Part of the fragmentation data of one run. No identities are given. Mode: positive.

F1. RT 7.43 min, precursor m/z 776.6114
strong (>30%): 776.613
medium (5-30%): 184.071 716.456
weak (<5%): 198.089 445.210 446.199 446.224 506.142 715.439 756.473 774.137

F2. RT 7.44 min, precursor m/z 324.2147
strong (>30%): 324.217
medium (5-30%): 149.024 279.098 279.153 279.163 279.172 279.191
weak (<5%): 86.092 205.085 237.179

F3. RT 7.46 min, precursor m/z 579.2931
strong (>30%): 301.141
medium (5-30%): 579.300

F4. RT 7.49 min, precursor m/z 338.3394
strong (>30%): 59.063 338.343
medium (5-30%): 60.066 60.084 279.155 303.313 321.196 321.232 321.313
weak (<5%): 71.091 88.111 195.081 195.161 205.077 256.262 265.173 303.174 303.248

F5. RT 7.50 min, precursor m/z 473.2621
strong (>30%): 473.265
medium (5-30%): 59.062 413.259
weak (<5%): 301.134 415.277

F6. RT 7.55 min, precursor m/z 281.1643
strong (>30%): 149.023 150.026 151.027 281.165
medium (5-30%): 121.028 206.089 207.091
weak (<5%): 122.030 123.037 205.087

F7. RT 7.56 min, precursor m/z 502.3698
strong (>30%): 485.345 502.377
medium (5-30%): 165.088 359.205 467.340
weak (<5%): 88.108 89.061 121.068 177.110 247.202 271.145 291.232 335.260

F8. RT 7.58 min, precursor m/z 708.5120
strong (>30%): 663.451 708.510
medium (5-30%): 495.264 551.325 607.388
weak (<5%): 439.200

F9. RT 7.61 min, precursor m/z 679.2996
strong (>30%): 551.323 607.395 663.453
medium (5-30%): 292.235 495.256 551.347 607.375
weak (<5%): 495.287

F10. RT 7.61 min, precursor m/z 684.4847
strong (>30%): 667.466
medium (5-30%): 498.276 499.287 554.331 555.329 610.398 611.402 666.470 684.486
weak (<5%): 411.311 497.268 537.479 537.506

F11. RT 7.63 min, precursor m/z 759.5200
strong (>30%): 759.512
medium (5-30%): 97.077

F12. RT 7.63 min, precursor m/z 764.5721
strong (>30%): 764.570
medium (5-30%): 102.129 579.532 663.452
weak (<5%): 101.107 495.267 551.330 607.391 762.117

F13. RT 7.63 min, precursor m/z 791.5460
strong (>30%): 129.102 184.072 791.551
medium (5-30%): 87.056 185.072 685.444
weak (<5%): 685.421 789.132

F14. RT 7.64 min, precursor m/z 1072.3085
strong (>30%): 1072.307
medium (5-30%): 281.051 341.018 355.070 371.102 429.089 445.120 503.107 1037.271
weak (<5%): 221.083 223.064 266.999 297.083 415.038 519.135 577.127 815.216 1021.238

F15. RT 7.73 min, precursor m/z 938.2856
strong (>30%): 938.283
medium (5-30%): 237.081 341.019 355.072 371.099 429.086 445.114 889.229
weak (<5%): 266.997 281.052 297.086 445.143 503.131 519.133 878.409 889.189 889.263 935.280

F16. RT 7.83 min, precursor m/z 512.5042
strong (>30%): 512.502
medium (5-30%): 256.261 283.261 327.201
weak (<5%): 133.082 274.266 283.285 311.293 326.220 351.122 430.234 477.229 477.423 495.241 495.385 495.481

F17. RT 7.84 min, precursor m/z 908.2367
strong (>30%): 908.237
medium (5-30%): 355.068 371.101 429.088 445.119
weak (<5%): 223.063 266.998 281.052 297.082 341.018 415.035 503.100 519.139 521.117

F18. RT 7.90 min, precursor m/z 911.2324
strong (>30%): 911.237
medium (5-30%): 356.065 357.065 372.094 373.086 374.097 447.110 448.110
weak (<5%): 282.049 355.070 358.078 371.098 430.095 445.105 446.113 447.138 448.126 522.114

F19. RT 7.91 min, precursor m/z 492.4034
strong (>30%): 102.127 492.404
medium (5-30%): 410.434
weak (<5%): 149.022 363.183 411.102

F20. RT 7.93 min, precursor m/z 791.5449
strong (>30%): 129.101 791.541
medium (5-30%): 87.057
weak (<5%): 129.124 129.139 184.072 184.083

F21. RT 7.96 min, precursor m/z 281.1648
strong (>30%): 149.022 150.026 151.027 281.165
medium (5-30%): 206.089 207.091
weak (<5%): 121.028 122.031 123.031 205.083

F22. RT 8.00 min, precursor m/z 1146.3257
strong (>30%): 1146.326
medium (5-30%): 281.050 341.018 355.070 371.101 429.088 445.120 503.108 1111.290
weak (<5%): 221.083 266.999 297.082 415.037 519.137 577.125 651.144 889.231 1095.260

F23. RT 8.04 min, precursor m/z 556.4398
strong (>30%): 556.445
medium (5-30%): 371.232 413.270 539.495
weak (<5%): 88.118 89.056 269.111 371.097 371.215 521.325 539.407

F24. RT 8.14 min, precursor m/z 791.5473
strong (>30%): 129.101 791.552
medium (5-30%): 87.055 685.412
weak (<5%): 128.118

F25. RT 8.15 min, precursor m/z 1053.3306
strong (>30%): 1053.332
medium (5-30%): 59.062 993.171
weak (<5%): 1005.139

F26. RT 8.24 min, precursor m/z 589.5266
strong (>30%): 589.533
medium (5-30%): 59.063 529.153
weak (<5%): 572.542

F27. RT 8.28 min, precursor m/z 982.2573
strong (>30%): 982.254
medium (5-30%): 355.071 371.101 429.088 445.118
weak (<5%): 223.064 266.998 281.049 297.081 341.016 503.105 519.134 521.123

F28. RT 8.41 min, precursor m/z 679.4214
strong (>30%): 511.242 567.304 623.363
medium (5-30%): 455.181 581.539 662.452 663.453
weak (<5%): 399.114 607.396 662.472

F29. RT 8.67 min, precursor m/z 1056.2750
strong (>30%): 1056.275
medium (5-30%): 355.069 371.101 429.087 445.118
weak (<5%): 223.061 266.998 281.050 297.080 341.017 415.037 503.108 519.135

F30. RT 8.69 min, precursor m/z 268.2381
strong (>30%): 143.153 152.106 209.163 251.186
medium (5-30%): 59.050 59.057 84.084 98.994 117.093 126.091 149.022 184.075 185.155 191.153 208.140 223.127 223.944 251.135

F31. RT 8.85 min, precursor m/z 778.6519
strong (>30%): 743.620 778.659
medium (5-30%): 221.047 461.294 473.329 725.604 761.619
weak (<5%): 193.016 237.042 489.321 491.340 579.528 713.572 725.626 760.636 761.651

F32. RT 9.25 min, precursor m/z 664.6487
strong (>30%): 664.644
medium (5-30%): 496.269 552.330 608.392
weak (<5%): 328.105 383.136 384.145 384.377 439.201 440.203 495.263 551.327 607.376 646.630 646.649 662.538

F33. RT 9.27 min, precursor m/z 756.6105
strong (>30%): 756.602
medium (5-30%): 337.241 696.584
weak (<5%): 355.247 360.344 397.278 397.295 416.308 696.641

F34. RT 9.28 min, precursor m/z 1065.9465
strong (>30%): 391.284 640.627 1065.932
medium (5-30%): 149.024 279.152 360.346 408.305 658.641 675.662
weak (<5%): 167.034 261.139 675.699 681.618

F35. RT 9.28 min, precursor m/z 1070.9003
strong (>30%): 413.264 680.618 1070.896
medium (5-30%): 663.453
weak (<5%): 679.605 680.465

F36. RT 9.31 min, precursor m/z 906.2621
strong (>30%): 906.260
medium (5-30%): 355.070 429.088
weak (<5%): 147.065 207.032 221.084 266.999 281.052 295.104 341.018 400.985 415.037 489.060 503.108 577.125 651.141 889.235 903.372

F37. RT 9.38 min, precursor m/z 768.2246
strong (>30%): 223.061 281.050 297.087 341.017 355.069 356.075 357.063 371.106 372.108 430.089 445.116 707.949
medium (5-30%): 282.044 373.109 429.079 431.091 579.526 686.422

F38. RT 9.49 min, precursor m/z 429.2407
strong (>30%): 429.242
medium (5-30%): 324.960 383.331
weak (<5%): 59.062 88.114 102.128 288.997 341.003 369.013 371.152 388.133 394.306

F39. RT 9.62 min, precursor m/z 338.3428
strong (>30%): 59.063 338.342
medium (5-30%): 60.065 60.082 149.020 233.146 256.253 277.999 279.157 321.313
weak (<5%): 88.111 95.085 163.153 184.166 255.162 277.964 278.941 321.210

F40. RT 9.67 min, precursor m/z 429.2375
strong (>30%): 429.239
medium (5-30%): 341.020 383.330
weak (<5%): 59.063 59.070 88.113 222.902 314.839 324.947 324.970 325.003 368.941 371.152 384.885 410.892 411.247

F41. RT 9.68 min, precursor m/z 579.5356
strong (>30%): 301.140
medium (5-30%): 579.532

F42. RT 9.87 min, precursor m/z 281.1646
strong (>30%): 149.022 150.026 151.027 281.163
medium (5-30%): 205.088 206.088 207.091
weak (<5%): 121.026 122.030 123.033

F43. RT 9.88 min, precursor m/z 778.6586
strong (>30%): 743.619 778.659
medium (5-30%): 221.048 461.297 473.328 491.337 761.637
weak (<5%): 193.016 237.041 489.322 713.577 725.593 731.593

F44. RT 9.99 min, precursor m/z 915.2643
strong (>30%): 355.070 371.101 915.263
medium (5-30%): 223.062 266.999 281.051 297.082 341.017 429.088 445.119 503.110
weak (<5%): 207.031 221.085 356.074 372.101 415.036 446.112 519.139

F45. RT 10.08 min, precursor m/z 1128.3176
strong (>30%): 1128.312
medium (5-30%): 355.069 429.087
weak (<5%): 207.031 221.083 281.050 295.102 341.016 369.120 415.035 503.105 577.125 651.144 1111.279 1124.702

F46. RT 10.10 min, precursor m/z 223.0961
strong (>30%): 149.024 181.977
medium (5-30%): 121.956 139.968 163.971 164.953 177.049 177.059 207.031 223.093
weak (<5%): 73.040 93.038 120.981

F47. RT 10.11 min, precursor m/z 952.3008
strong (>30%): 281.052 341.017 355.071 371.100 429.086 445.116
medium (5-30%): 207.029 221.084 223.063 266.999 297.080 372.102 503.104 519.140
weak (<5%): 147.065 503.129 651.154 845.566

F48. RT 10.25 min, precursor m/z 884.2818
strong (>30%): 884.284
medium (5-30%): 579.823 580.828 581.836 611.879 612.884
weak (<5%): 578.816 582.833 610.871 613.889 614.903

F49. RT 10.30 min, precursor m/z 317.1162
strong (>30%): 317.114
medium (5-30%): 256.962
weak (<5%): 88.111 98.977 128.954 196.941 210.994 257.975 264.241 282.252 282.264 300.261

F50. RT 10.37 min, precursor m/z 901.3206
strong (>30%): 596.857 613.892 901.315
medium (5-30%): 597.861 612.887 614.892
weak (<5%): 601.511 601.535 603.542

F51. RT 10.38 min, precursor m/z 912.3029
strong (>30%): 912.315
medium (5-30%): 607.852 608.859 609.867 610.871 611.875 612.884
weak (<5%): 606.847 613.890

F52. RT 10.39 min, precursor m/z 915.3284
strong (>30%): 610.872 611.879 612.884 915.332
medium (5-30%): 609.867 613.891
weak (<5%): 614.894 912.409

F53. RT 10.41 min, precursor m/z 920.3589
strong (>30%): 614.894 615.896 920.348
medium (5-30%): 613.891
weak (<5%): 612.884 616.901 917.407

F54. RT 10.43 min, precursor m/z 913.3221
strong (>30%): 608.860 609.866 610.872 913.320
medium (5-30%): 611.878 612.884 613.890
weak (<5%): 607.850 614.900

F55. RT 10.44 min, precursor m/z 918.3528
strong (>30%): 612.884 613.889 614.897 918.347
medium (5-30%): 615.893
weak (<5%): 611.931 915.414

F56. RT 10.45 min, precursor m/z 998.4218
strong (>30%): 612.890 998.412
medium (5-30%): 102.132 613.887 913.258 916.256 916.296
weak (<5%): 100.109 100.120 102.124 611.897 913.222

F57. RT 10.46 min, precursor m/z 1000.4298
strong (>30%): 1000.425
medium (5-30%): 102.128 918.264 918.299
weak (<5%): 60.084 100.115 103.086 103.129 505.096 613.888 614.880 614.906 631.837 915.252 918.333 919.623 965.269

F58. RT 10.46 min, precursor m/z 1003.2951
strong (>30%): 921.285 1003.295
medium (5-30%): 102.128 918.246 918.280 921.317 959.268
weak (<5%): 918.309 920.308 943.041 1000.140

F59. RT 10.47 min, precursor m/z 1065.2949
strong (>30%): 1065.283
medium (5-30%): 281.052 341.010 342.005 355.063 356.077 371.096 430.097 431.086 920.303 922.272 922.299 923.304
weak (<5%): 266.997 297.077 372.092 445.120 924.294

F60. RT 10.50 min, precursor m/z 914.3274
strong (>30%): 914.326
medium (5-30%): 609.864 610.870 611.877 612.886
weak (<5%): 608.859 613.890 614.899

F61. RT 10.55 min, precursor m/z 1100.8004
strong (>30%): 1100.812
medium (5-30%): 281.051 341.018 355.069 371.099 429.088 445.121
weak (<5%): 221.080 223.061 266.999 297.080 342.015 356.070 372.098 430.087 446.122 503.105 519.149

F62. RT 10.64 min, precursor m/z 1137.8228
strong (>30%): 1137.819
medium (5-30%): 281.050 341.018 355.066 356.071 371.103 429.086 445.117 503.099
weak (<5%): 223.066 266.995 297.084 342.014 372.117 446.125 519.120 859.746 1033.898

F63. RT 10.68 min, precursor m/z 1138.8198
strong (>30%): 1138.817
medium (5-30%): 342.016 355.069 356.067 371.096 372.108 429.078 445.114
weak (<5%): 281.051 341.016 357.059 429.101 430.085 431.080 446.115 1060.775 1078.635 1078.747

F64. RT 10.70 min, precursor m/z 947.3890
strong (>30%): 947.389
medium (5-30%): 610.871 611.881 642.926 643.929 644.939
weak (<5%): 609.856 612.892 613.884 614.917 641.918 645.939 887.173 887.597

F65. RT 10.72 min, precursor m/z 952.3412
strong (>30%): 952.348
medium (5-30%): 614.896 615.895 646.946 647.952 845.538
weak (<5%): 645.935 645.962 863.561 863.605 875.623 887.650 892.326 892.470 905.613 905.659 935.688 949.717

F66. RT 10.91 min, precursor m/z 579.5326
strong (>30%): 301.141 579.536
weak (<5%): 253.252

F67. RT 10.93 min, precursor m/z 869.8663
strong (>30%): 580.536 581.539 582.542
medium (5-30%): 579.535

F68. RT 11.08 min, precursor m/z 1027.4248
strong (>30%): 634.932 1027.430
medium (5-30%): 633.927 635.939 760.018
weak (<5%): 761.015 902.347

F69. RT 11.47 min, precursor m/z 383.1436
strong (>30%): 301.141
medium (5-30%): 383.143
weak (<5%): 301.205 365.325

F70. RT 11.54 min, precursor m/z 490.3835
strong (>30%): 100.112 490.390
medium (5-30%): 88.110
weak (<5%): 102.128

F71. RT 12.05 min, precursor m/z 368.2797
strong (>30%): 88.113 89.116
medium (5-30%): 90.119
weak (<5%): 102.130 199.964 323.311

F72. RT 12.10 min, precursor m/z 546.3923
strong (>30%): 546.399
medium (5-30%): 529.372
weak (<5%): 89.060 121.065 133.085 165.087 177.111 247.205 291.229 335.257 403.231 403.253 461.064

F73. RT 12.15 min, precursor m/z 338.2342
strong (>30%): 59.063
medium (5-30%): 60.065 60.083 149.022
weak (<5%): 88.112 205.085 256.267 277.955 278.950 279.162 280.093 303.303 321.316

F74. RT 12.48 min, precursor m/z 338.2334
strong (>30%): 59.062
medium (5-30%): 60.065 60.083 149.023 279.157 280.096
weak (<5%): 88.112 151.971 227.001 278.940 294.034 321.310

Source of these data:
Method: positive mode QTOF
Run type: standard
Material: lipid standards
Project: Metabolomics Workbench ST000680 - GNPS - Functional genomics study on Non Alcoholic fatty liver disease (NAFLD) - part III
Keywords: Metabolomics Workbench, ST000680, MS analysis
